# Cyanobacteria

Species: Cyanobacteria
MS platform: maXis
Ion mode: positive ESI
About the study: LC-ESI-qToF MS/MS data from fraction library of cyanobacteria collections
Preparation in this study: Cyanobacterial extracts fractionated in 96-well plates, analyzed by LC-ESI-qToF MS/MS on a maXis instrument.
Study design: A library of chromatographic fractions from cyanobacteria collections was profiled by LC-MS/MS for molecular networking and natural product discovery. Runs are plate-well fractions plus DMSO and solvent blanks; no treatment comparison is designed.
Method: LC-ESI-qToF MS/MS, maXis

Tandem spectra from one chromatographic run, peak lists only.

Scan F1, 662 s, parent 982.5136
MZ	INTENSITY (%)
158.964	11
226.958	9
362.926	11
430.916	10
455.319	11
498.892	10
550.385	100
551.386	52
552.384	20
980.640	8

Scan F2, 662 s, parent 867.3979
MZ	INTENSITY (%)
329.171	10
388.842	8
438.500	11
439.500	12
441.295	53
455.310	100
533.248	8
534.248	7
865.544	10
865.612	8

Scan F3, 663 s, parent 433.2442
MZ	INTENSITY (%)
127.147	21
128.151	33
149.023	100
150.028	16
158.959	17
167.036	15
226.951	55
289.187	16
308.193	13
400.214	30

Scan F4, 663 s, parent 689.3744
MZ	INTENSITY (%)
257.098	82
285.178	74
353.248	73
421.300	45
455.328	100
653.479	49
671.488	70
686.446	59
687.504	85
687.601	44

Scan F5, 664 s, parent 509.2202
MZ	INTENSITY (%)
256.258	18
256.294	19
438.238	19
441.293	75
441.327	62
442.306	63
443.307	20
506.553	19
507.200	21
507.327	100

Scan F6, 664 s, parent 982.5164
MZ	INTENSITY (%)
226.950	11
546.408	12
550.383	100
550.461	13
551.389	44
552.392	21
566.883	10
978.671	9
979.624	9
980.649	11

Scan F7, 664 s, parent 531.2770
MZ	INTENSITY (%)
192.107	33
226.951	64
227.135	35
246.183	50
455.314	95
491.329	45
497.378	34
528.557	34
529.304	34
529.400	100

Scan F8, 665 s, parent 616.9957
MZ	INTENSITY (%)
282.948	74
296.976	95
297.972	93
298.961	100
300.951	95
354.944	86
355.939	97
356.942	75
481.087	72
550.183	67

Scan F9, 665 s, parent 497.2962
MZ	INTENSITY (%)
226.868	4
455.149	100
456.151	34
457.155	9
494.386	28
495.388	17

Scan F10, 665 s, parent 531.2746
MZ	INTENSITY (%)
226.866	35
275.070	34
327.108	36
455.146	100
456.146	39
528.184	31
528.230	52
529.127	95
529.184	67
529.623	45

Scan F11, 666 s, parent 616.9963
MZ	INTENSITY (%)
222.982	72
223.982	60
224.977	89
282.948	84
284.907	61
298.975	64
354.944	63
356.938	100
372.965	76
550.187	67

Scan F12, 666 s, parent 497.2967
MZ	INTENSITY (%)
226.867	11
455.149	100
456.153	26
457.156	5
494.387	24
495.389	14
